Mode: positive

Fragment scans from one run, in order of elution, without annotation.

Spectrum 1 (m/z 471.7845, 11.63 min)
198.9516: 254; 200.9509: 999; 226.9515: 511; 236.8798: 189; 268.8719: 178; 268.9696: 144; 294.9201: 462; 336.9186: 151; 426.7939: 155; 469.3365: 541

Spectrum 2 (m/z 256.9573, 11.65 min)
197.1340: 357; 199.9488: 482; 213.0645: 678; 217.1619: 428; 227.0371: 624; 237.2216: 535; 241.2365: 999; 245.0610: 375; 254.9919: 553; 255.1704: 500

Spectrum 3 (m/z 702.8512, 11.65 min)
225.0556: 130; 226.9518: 999; 232.9056: 90; 260.9627: 101; 294.9163: 92; 361.0317: 127; 362.9215: 303; 409.3848: 88; 430.9143: 740; 498.8327: 99

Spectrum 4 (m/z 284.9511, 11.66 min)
207.1734: 577; 211.1050: 577; 213.1561: 538; 216.9161: 673; 245.1209: 999; 245.1337: 942; 249.1252: 538; 256.9634: 519; 267.2153: 519; 267.2278: 538

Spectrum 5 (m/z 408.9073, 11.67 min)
195.1243: 999; 200.9480: 218; 204.9572: 244; 226.9531: 196; 239.1838: 231; 254.9825: 257; 338.0420: 214; 357.0434: 201; 379.0237: 205; 407.3314: 205

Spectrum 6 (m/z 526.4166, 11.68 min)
216.9194: 144; 226.9512: 797; 250.1821: 170; 327.2029: 999; 334.9319: 188; 429.9695: 141; 469.3239: 161; 482.8152: 155; 487.8145: 164; 523.6251: 164

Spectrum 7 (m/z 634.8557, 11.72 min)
200.9509: 107; 225.0533: 265; 226.9521: 999; 294.9490: 74; 361.0331: 125; 362.9252: 616; 430.9103: 227; 431.9123: 110; 457.8888: 94; 566.8005: 82

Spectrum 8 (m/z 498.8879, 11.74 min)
225.0504: 218; 225.0629: 73; 226.9510: 999; 283.1727: 123; 294.9395: 52; 304.9469: 62; 322.9576: 50; 361.0275: 60; 362.9213: 201; 471.7943: 46

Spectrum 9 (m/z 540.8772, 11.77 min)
200.9523: 674; 225.0534: 732; 226.9515: 287; 243.9384: 221; 294.9205: 457; 327.2048: 531; 336.9267: 999; 366.9631: 236; 404.9174: 306; 485.8265: 256

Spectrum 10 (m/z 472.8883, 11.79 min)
200.9530: 999; 225.0568: 274; 226.9524: 473; 267.1001: 220; 268.8983: 228; 288.9226: 228; 294.9211: 746; 306.9106: 249; 379.0172: 419; 413.2644: 311

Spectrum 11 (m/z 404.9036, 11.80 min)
198.9241: 270; 200.9512: 999; 216.9194: 428; 226.9403: 278; 245.1168: 308; 250.1458: 248; 267.9240: 406; 288.9244: 841; 311.0411: 360; 347.0813: 240

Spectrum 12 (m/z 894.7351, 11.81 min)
200.9578: 88; 226.9512: 999; 304.9001: 105; 308.8938: 89; 362.9286: 129; 430.9115: 183; 597.4833: 456; 597.5139: 86; 598.4935: 148; 599.5028: 187

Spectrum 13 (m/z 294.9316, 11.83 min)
224.8856: 109; 225.0521: 999; 225.0992: 138; 226.9483: 776; 226.9709: 442; 234.1758: 109; 234.1922: 124; 264.8982: 119; 273.8648: 138; 279.2054: 119

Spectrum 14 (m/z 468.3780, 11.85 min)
226.9541: 441; 245.1186: 999; 245.1329: 475; 270.9618: 508; 274.9439: 375; 283.1738: 924; 283.1857: 666; 314.8190: 400; 330.9115: 408; 368.8924: 400

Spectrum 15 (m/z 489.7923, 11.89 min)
198.9576: 265; 200.9538: 270; 216.9245: 772; 218.9237: 341; 226.9488: 999; 288.9227: 436; 327.0135: 218; 355.0083: 469; 356.9115: 265; 471.7942: 223

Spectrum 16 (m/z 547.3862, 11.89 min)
225.0520: 127; 226.9494: 350; 305.1426: 999; 306.1329: 101; 323.1502: 318; 336.7982: 189; 381.8040: 188; 471.7879: 105; 489.8073: 202; 522.0679: 118

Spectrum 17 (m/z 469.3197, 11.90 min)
200.9490: 988; 226.9518: 403; 245.1195: 999; 246.1160: 392; 247.9036: 216; 266.8826: 238; 283.1727: 732; 284.1877: 295; 288.9210: 323; 399.3092: 204

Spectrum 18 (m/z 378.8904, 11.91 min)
197.8934: 288; 218.8633: 295; 226.8914: 329; 250.0888: 764; 254.8917: 369; 294.9377: 422; 296.9255: 362; 323.9498: 396; 333.0495: 523; 337.9728: 999

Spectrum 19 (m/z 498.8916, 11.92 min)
225.0538: 139; 225.0898: 64; 226.9521: 999; 226.9825: 66; 226.9941: 54; 283.1740: 76; 293.0396: 66; 294.9404: 53; 361.0253: 87; 362.9332: 119

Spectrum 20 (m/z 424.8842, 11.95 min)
203.0729: 143; 220.9360: 126; 220.9460: 64; 226.9488: 70; 239.1491: 222; 240.1500: 63; 245.1190: 999; 246.1180: 173; 288.9250: 298; 357.1430: 61

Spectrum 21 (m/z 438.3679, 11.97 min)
198.9599: 122; 211.0189: 117; 216.9093: 95; 224.9155: 84; 232.9089: 239; 239.1470: 999; 244.9496: 111; 269.8366: 90; 325.3422: 87; 378.8300: 87

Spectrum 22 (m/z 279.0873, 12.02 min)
196.0101: 170; 199.9900: 93; 201.0463: 762; 201.0738: 109; 202.0366: 90; 203.0556: 179; 203.0714: 99; 214.9382: 160; 219.0555: 999; 223.1238: 96

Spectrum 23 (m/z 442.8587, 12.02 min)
208.8878: 376; 219.2014: 282; 220.9331: 427; 226.9499: 999; 304.9607: 435; 306.8947: 324; 311.2751: 282; 323.0105: 282; 345.9922: 324; 441.2968: 905

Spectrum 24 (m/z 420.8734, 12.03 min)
214.9940: 344; 216.9203: 999; 216.9259: 983; 226.9530: 815; 239.1363: 416; 239.1541: 384; 239.1908: 496; 323.9639: 384; 336.9401: 344; 415.9171: 344

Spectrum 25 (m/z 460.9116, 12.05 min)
198.9575: 999; 219.0654: 270; 223.8859: 295; 226.9508: 606; 256.9581: 614; 256.9689: 475; 294.9180: 336; 334.9329: 344; 336.0369: 303; 361.0322: 270

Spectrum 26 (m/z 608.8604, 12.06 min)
200.9510: 323; 200.9616: 174; 226.9527: 999; 309.2837: 203; 336.9240: 820; 361.0303: 166; 362.8909: 174; 404.9011: 421; 472.8916: 279; 472.9131: 171

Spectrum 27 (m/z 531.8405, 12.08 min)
200.9557: 222; 225.0517: 387; 226.9529: 999; 312.8292: 195; 314.8279: 198; 329.2177: 360; 336.8022: 192; 394.8781: 259; 398.8378: 175; 430.9119: 296

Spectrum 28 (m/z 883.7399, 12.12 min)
216.9235: 139; 226.9527: 791; 242.9262: 130; 263.2354: 201; 362.9213: 192; 585.4933: 999; 586.4741: 198; 586.4865: 200; 586.4938: 197; 599.5089: 173

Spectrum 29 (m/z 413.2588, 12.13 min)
212.9751: 145; 226.9492: 508; 247.1663: 210; 269.0110: 223; 277.9203: 145; 278.8972: 210; 382.2611: 158; 387.9924: 403; 411.3607: 272; 413.2609: 999

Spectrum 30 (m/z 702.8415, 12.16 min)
225.0525: 88; 226.9505: 999; 288.9212: 84; 294.9390: 89; 362.9273: 88; 408.8670: 86; 430.9142: 360; 498.8908: 107; 498.9076: 101; 566.9215: 112

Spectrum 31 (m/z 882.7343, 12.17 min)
198.9579: 115; 200.9558: 104; 218.9182: 107; 226.9506: 999; 242.9233: 110; 362.9272: 225; 402.9074: 113; 430.9109: 107; 585.4957: 222; 586.5026: 130

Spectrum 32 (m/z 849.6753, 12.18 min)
200.9543: 187; 226.9488: 999; 242.9291: 146; 348.1916: 112; 362.9229: 152; 398.8194: 110; 412.9708: 114; 532.8723: 112; 548.4709: 181; 569.4471: 128

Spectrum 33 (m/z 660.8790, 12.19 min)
198.9567: 294; 200.9530: 241; 216.9160: 245; 225.0486: 245; 226.9487: 999; 267.9164: 241; 270.9785: 232; 320.9557: 254; 362.9278: 482; 484.8716: 263

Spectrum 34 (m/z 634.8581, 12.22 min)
225.0571: 295; 226.9513: 999; 226.9716: 139; 242.9192: 115; 288.9128: 106; 294.9297: 125; 294.9361: 111; 361.0287: 102; 362.9249: 430; 430.9174: 491

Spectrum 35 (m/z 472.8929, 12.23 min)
200.9514: 999; 200.9677: 262; 216.9346: 242; 226.9504: 900; 227.9572: 218; 254.8843: 206; 270.8683: 194; 294.9198: 638; 336.9250: 777; 359.8501: 218

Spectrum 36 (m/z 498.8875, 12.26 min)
225.0542: 182; 226.9510: 999; 283.1773: 64; 293.0367: 46; 361.0305: 94; 362.9343: 102

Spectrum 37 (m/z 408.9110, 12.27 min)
195.1216: 679; 216.9296: 201; 225.0558: 346; 226.9534: 635; 266.1703: 220; 272.9418: 999; 279.1618: 346; 300.9174: 264; 311.0375: 276; 314.0462: 207

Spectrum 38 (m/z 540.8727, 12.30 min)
200.9516: 858; 225.0395: 134; 225.0544: 244; 226.9439: 224; 226.9550: 306; 288.9257: 171; 327.2018: 408; 336.9277: 999; 336.9551: 149; 404.8914: 169

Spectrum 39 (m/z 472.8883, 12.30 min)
200.9506: 999; 202.8696: 163; 225.0549: 154; 226.9514: 588; 254.8862: 128; 268.9383: 204; 288.9204: 192; 294.9134: 207; 336.9197: 381; 471.3469: 149

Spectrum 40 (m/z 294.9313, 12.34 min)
196.9192: 120; 203.0723: 550; 213.0869: 135; 225.0516: 483; 226.0579: 292; 226.9521: 999; 226.9791: 191; 237.9388: 116; 261.2138: 112; 277.1777: 123

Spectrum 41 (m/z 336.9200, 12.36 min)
201.0261: 263; 216.0062: 225; 216.9138: 201; 225.0520: 999; 235.8649: 240; 248.8812: 217; 261.9739: 232; 271.0399: 225; 280.8885: 225; 322.3121: 209

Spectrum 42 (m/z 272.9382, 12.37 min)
198.1261: 147; 207.0258: 110; 207.9452: 110; 212.1025: 105; 218.1104: 110; 225.0532: 999; 237.1508: 131; 255.1508: 147; 255.2388: 126; 256.2632: 237

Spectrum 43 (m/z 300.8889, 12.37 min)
198.0033: 88; 214.9927: 88; 224.1379: 69; 225.1612: 72; 245.1181: 999; 245.1445: 226; 247.1719: 75; 251.1928: 92; 282.2190: 88; 284.2981: 98

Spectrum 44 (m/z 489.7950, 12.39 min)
198.9559: 214; 216.9228: 583; 225.0564: 313; 226.9518: 999; 227.0072: 206; 284.9904: 221; 288.8980: 225; 331.9134: 206; 352.8965: 259; 357.1433: 225

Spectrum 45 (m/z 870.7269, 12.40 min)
226.9540: 999; 226.9796: 258; 242.9248: 72; 573.4930: 759; 574.4897: 165; 575.4838: 76; 575.5403: 84; 599.5076: 332; 600.5052: 209; 630.9406: 84

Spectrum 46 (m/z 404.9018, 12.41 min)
195.1154: 241; 195.1296: 294; 200.9523: 999; 200.9790: 386; 211.1650: 212; 220.9391: 241; 225.0556: 343; 256.8530: 222; 340.0560: 183; 379.0207: 246

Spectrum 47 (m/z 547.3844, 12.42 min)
225.0529: 103; 226.9469: 295; 226.9553: 275; 305.1391: 999; 305.1566: 195; 306.1433: 310; 307.1381: 128; 323.1513: 367; 419.3539: 84; 489.8024: 118

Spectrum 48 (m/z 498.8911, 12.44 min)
225.0531: 263; 225.0703: 57; 226.9517: 999; 226.9685: 265; 283.1746: 51; 293.0403: 115; 294.0522: 48; 294.9434: 118; 361.0266: 106; 362.9801: 46

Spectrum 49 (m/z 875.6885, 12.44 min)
198.9581: 123; 225.0565: 97; 226.9514: 999; 288.9214: 128; 573.4838: 120; 574.4829: 114; 575.4937: 149; 599.4949: 94; 621.4788: 232; 875.6931: 440

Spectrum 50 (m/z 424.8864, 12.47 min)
203.0713: 113; 205.0660: 42; 220.9321: 164; 239.1476: 193; 245.1181: 999; 245.1440: 95; 246.1198: 191; 247.1201: 50; 263.1282: 76; 288.9198: 199

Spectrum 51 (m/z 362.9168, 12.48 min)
216.8750: 203; 225.0519: 605; 225.0680: 467; 226.9518: 999; 226.9671: 337; 228.9613: 255; 252.8818: 160; 260.9911: 160; 348.9318: 164; 360.3231: 164

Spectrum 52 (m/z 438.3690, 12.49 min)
195.1221: 131; 217.0018: 80; 232.9050: 165; 239.1502: 999; 240.1565: 69; 303.0263: 127; 303.0417: 67; 304.9420: 71; 359.2235: 73; 369.1027: 69

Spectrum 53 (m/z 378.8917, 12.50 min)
196.1308: 358; 201.8696: 255; 208.8822: 769; 218.8638: 338; 226.8949: 333; 232.8535: 343; 236.8780: 632; 280.8665: 215; 295.9368: 411; 337.9767: 999

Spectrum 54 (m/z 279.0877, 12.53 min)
201.0483: 635; 201.0934: 187; 209.0858: 187; 219.0585: 999; 221.0092: 271; 223.0918: 198; 233.1509: 193; 238.0462: 307; 250.1943: 172; 262.1482: 224

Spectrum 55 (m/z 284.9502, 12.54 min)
198.1908: 622; 199.0451: 565; 201.9648: 546; 203.0605: 527; 209.1301: 565; 213.1271: 603; 233.1919: 697; 250.1797: 584; 251.1965: 999; 254.1761: 565

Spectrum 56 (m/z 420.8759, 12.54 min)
216.9221: 999; 226.1425: 226; 226.9520: 827; 239.1491: 263; 262.9200: 215; 282.9756: 247; 288.9188: 322; 326.9733: 199; 328.0177: 285; 395.0067: 258

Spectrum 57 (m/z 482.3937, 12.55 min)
226.9520: 442; 252.9573: 145; 283.1746: 999; 284.1715: 198; 284.1923: 149; 300.9017: 179; 308.8212: 198; 348.9836: 160; 405.9408: 168; 465.3781: 305

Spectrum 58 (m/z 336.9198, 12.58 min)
206.0863: 278; 225.0435: 278; 225.0880: 462; 236.8787: 537; 245.1223: 999; 259.1520: 305; 270.9720: 398; 271.1988: 278; 278.2440: 324; 288.1933: 333

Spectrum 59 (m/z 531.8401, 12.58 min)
198.9578: 226; 200.9477: 181; 225.0511: 501; 226.9527: 999; 285.8091: 178; 325.8117: 246; 396.8825: 181; 471.7989: 317; 489.7939: 259; 489.8120: 349

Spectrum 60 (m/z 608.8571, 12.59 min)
200.9548: 809; 200.9760: 218; 204.9617: 187; 225.0543: 352; 226.9511: 999; 256.9610: 218; 309.2870: 193; 311.0401: 368; 336.9274: 650; 472.9000: 285

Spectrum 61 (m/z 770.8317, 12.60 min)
225.0540: 241; 226.9498: 999; 226.9757: 182; 242.9248: 406; 288.9274: 130; 362.9256: 428; 430.9055: 222; 430.9369: 163; 498.9006: 142; 566.8920: 333

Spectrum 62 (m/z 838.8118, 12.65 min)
198.9570: 119; 200.9547: 90; 216.9204: 95; 226.9520: 999; 226.9722: 232; 288.9245: 79; 294.9484: 119; 362.9257: 132; 430.9214: 86; 702.8558: 90

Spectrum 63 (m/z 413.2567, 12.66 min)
196.1295: 578; 216.9298: 841; 225.0543: 894; 226.1201: 596; 226.9546: 999; 298.9571: 701; 301.1356: 754; 317.0608: 999; 319.2852: 683; 345.0840: 894

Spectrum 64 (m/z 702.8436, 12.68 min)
200.9493: 128; 226.9513: 999; 226.9982: 82; 227.9573: 76; 294.9210: 105; 362.9302: 154; 430.9121: 528; 456.9052: 85; 498.8945: 179; 566.8932: 102

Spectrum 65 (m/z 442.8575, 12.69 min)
226.9515: 974; 229.0506: 291; 240.9875: 308; 259.8820: 300; 288.9275: 641; 306.8940: 791; 345.9735: 300; 393.2907: 341; 410.2051: 291; 441.2967: 999

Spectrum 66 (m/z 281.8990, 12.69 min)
201.9517: 92; 202.0463: 174; 219.0558: 138; 220.0580: 230; 223.0004: 99; 250.1805: 417; 250.9770: 95; 280.0945: 999; 280.1270: 115; 280.1424: 105

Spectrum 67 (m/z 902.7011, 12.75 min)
226.9509: 597; 263.2345: 174; 362.9342: 75; 599.4993: 631; 599.5193: 405; 600.5086: 418; 601.5159: 177; 621.4878: 999; 622.4951: 295; 623.4886: 156

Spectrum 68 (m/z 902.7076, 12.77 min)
226.9492: 266; 362.9280: 93; 430.9164: 92; 599.5026: 584; 600.5035: 410; 601.5084: 189; 621.4855: 999; 622.4912: 397; 623.4894: 131; 899.7871: 87

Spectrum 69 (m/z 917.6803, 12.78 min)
198.9555: 64; 226.9527: 999; 310.9194: 75; 362.9293: 154; 430.9142: 190; 452.8367: 79; 466.8162: 69; 498.8928: 80; 638.7991: 74; 774.7927: 79

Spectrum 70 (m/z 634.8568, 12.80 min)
225.0564: 114; 225.0762: 71; 226.9527: 999; 361.0278: 84; 362.9285: 545; 362.9547: 134; 428.8899: 79; 430.9154: 419; 457.8810: 75; 498.8409: 98

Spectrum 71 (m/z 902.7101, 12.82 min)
226.9511: 104; 599.5036: 604; 600.5074: 288; 601.5098: 239; 602.5143: 75; 621.4879: 999; 622.4872: 368; 623.4921: 67; 898.7789: 58; 899.7879: 103

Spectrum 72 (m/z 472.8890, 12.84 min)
200.9541: 999; 208.8791: 111; 225.0709: 127; 226.9550: 257; 270.9745: 94; 336.9199: 203; 336.9461: 139; 361.0294: 161; 361.0398: 107; 470.3309: 97

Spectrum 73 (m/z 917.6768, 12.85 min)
198.9576: 120; 226.9524: 999; 288.9205: 188; 294.9407: 140; 362.9243: 203; 420.8942: 132; 430.9130: 159; 674.9154: 108; 915.4284: 152

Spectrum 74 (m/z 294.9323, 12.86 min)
203.0725: 135; 203.1096: 155; 207.2130: 82; 218.0810: 132; 222.1189: 88; 225.0518: 715; 226.0534: 161; 226.9520: 999; 244.9077: 97; 268.1094: 100

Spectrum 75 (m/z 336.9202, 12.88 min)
199.0040: 244; 202.9493: 252; 215.0129: 228; 225.0572: 999; 229.8924: 236; 245.1198: 535; 253.9151: 252; 295.9294: 385; 319.2242: 488; 322.9170: 228

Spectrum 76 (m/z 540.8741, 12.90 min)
198.9556: 198; 200.9538: 550; 226.9497: 649; 270.9742: 218; 288.9225: 233; 294.9200: 177; 327.2024: 378; 327.2194: 190; 336.9257: 999; 361.0208: 193

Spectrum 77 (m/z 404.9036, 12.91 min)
195.1210: 175; 200.9389: 158; 200.9546: 999; 226.9569: 139; 247.0396: 103; 267.9561: 194; 277.9484: 103; 311.0376: 116; 378.9790: 113; 379.0624: 107

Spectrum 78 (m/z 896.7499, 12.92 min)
245.2264: 57; 263.2378: 182; 337.2735: 74; 599.5056: 999; 600.5074: 455; 601.5126: 82; 879.7503: 50

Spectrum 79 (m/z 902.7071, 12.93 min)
226.9520: 114; 263.2375: 118; 303.2302: 84; 599.5056: 756; 600.5068: 264; 601.5125: 155; 601.5303: 84; 621.4898: 999; 622.4865: 376; 899.7843: 92

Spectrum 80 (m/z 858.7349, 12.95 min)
225.2158: 89; 226.9527: 522; 263.2364: 309; 430.9169: 152; 561.4911: 999; 561.5379: 89; 562.4971: 242; 563.4932: 150; 599.5068: 478; 600.5044: 236

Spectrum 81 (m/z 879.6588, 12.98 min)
200.9509: 104; 216.9256: 131; 226.9527: 999; 227.9469: 120; 242.9210: 93; 288.9250: 154; 362.9277: 168; 367.0587: 77; 398.8348: 151; 430.9102: 102

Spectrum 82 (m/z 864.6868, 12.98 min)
226.9511: 999; 242.9289: 216; 561.4766: 214; 561.4913: 261; 562.4810: 207; 562.4913: 194; 583.4737: 621; 584.4742: 140; 599.5084: 234; 621.5024: 174

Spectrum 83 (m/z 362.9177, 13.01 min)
225.0565: 897; 226.9507: 999; 226.9801: 182; 227.9525: 133; 278.1935: 133; 293.1258: 103; 305.0356: 182; 305.2469: 106; 329.2165: 106; 360.2339: 110

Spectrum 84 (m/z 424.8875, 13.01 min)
203.0721: 162; 220.9341: 185; 226.9490: 119; 239.1415: 94; 239.1452: 83; 245.1181: 999; 245.1386: 81; 246.1145: 131; 246.1301: 85; 288.9225: 199

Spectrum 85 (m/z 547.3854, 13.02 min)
226.9498: 450; 305.1389: 999; 306.1350: 155; 306.1456: 145; 323.1508: 249; 336.8061: 71; 419.3544: 81; 471.7941: 88; 489.8035: 102; 522.0547: 76

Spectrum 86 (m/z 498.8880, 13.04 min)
225.0546: 112; 226.9525: 999; 226.9809: 55; 283.1747: 56; 294.9392: 101; 362.9272: 211

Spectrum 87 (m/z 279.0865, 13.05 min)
201.0492: 852; 201.0695: 138; 202.0520: 230; 202.0736: 143; 202.9908: 285; 210.9827: 175; 216.1660: 129; 219.0584: 999; 220.0619: 322; 238.0664: 133

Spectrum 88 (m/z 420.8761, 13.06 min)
198.9630: 297; 216.9276: 743; 218.8643: 291; 218.9250: 434; 220.9396: 262; 225.0648: 238; 226.9505: 999; 227.0256: 220; 232.9264: 309; 288.9199: 321

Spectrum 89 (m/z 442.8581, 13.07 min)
226.9507: 999; 238.9029: 441; 240.1518: 318; 240.9044: 333; 260.8873: 380; 306.8934: 410; 306.8981: 558; 306.9153: 426; 344.9900: 349; 441.3059: 380

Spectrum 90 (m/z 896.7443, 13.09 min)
198.9585: 182; 216.9225: 175; 226.9516: 869; 242.9222: 137; 263.2355: 339; 336.9314: 150; 362.9313: 205; 599.5003: 999; 599.5358: 154; 600.5165: 312

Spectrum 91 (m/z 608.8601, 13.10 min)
200.9540: 493; 225.0498: 481; 226.9523: 999; 247.0337: 174; 336.9121: 341; 336.9243: 408; 362.9265: 213; 403.0740: 204; 404.9150: 649; 430.9118: 350

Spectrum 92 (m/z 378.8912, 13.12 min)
204.0805: 365; 208.8820: 531; 211.2045: 357; 215.9037: 420; 218.8647: 404; 254.8809: 444; 254.8964: 380; 278.9241: 555; 295.9295: 380; 337.9716: 999

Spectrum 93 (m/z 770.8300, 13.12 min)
200.9523: 100; 225.0544: 141; 226.9536: 999; 242.9193: 100; 270.9644: 61; 361.0259: 82; 362.9303: 111; 430.9174: 232; 498.8949: 112; 566.8805: 102

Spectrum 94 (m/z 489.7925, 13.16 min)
200.9566: 291; 200.9593: 258; 216.9228: 464; 220.9345: 220; 225.0522: 875; 226.9514: 999; 288.9218: 521; 361.0150: 229; 375.0244: 263; 476.9337: 225

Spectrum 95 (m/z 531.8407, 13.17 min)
200.9543: 272; 225.0582: 322; 226.9477: 999; 254.9784: 301; 327.0232: 318; 336.7977: 326; 336.9286: 227; 361.0232: 210; 471.7955: 244; 489.8155: 359

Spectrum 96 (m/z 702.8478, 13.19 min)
226.9517: 999; 226.9801: 91; 227.9581: 116; 288.9222: 100; 361.0303: 129; 362.9270: 323; 430.9171: 448; 431.9212: 83; 498.9080: 76; 566.8881: 134

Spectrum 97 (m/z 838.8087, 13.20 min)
198.9596: 53; 200.9539: 65; 226.9523: 999; 242.9252: 51; 362.9276: 97; 430.9097: 184; 453.8972: 46; 498.9007: 51; 566.8870: 144; 702.8650: 116

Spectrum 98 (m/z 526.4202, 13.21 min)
198.9573: 293; 225.0546: 273; 226.9507: 602; 256.9807: 182; 284.9582: 169; 327.2006: 999; 328.2054: 250; 336.8053: 189; 388.9488: 221; 430.9088: 163

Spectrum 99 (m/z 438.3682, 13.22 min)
198.9566: 111; 220.9521: 125; 226.9525: 107; 232.9017: 173; 232.9102: 133; 239.1499: 999; 239.1815: 118; 300.8969: 140; 304.9646: 111; 412.9691: 121

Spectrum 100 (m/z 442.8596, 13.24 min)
198.9536: 370; 203.0719: 237; 220.9331: 260; 225.0556: 370; 238.9094: 337; 257.1582: 287; 288.9293: 270; 306.8970: 375; 413.9845: 281; 441.3050: 999
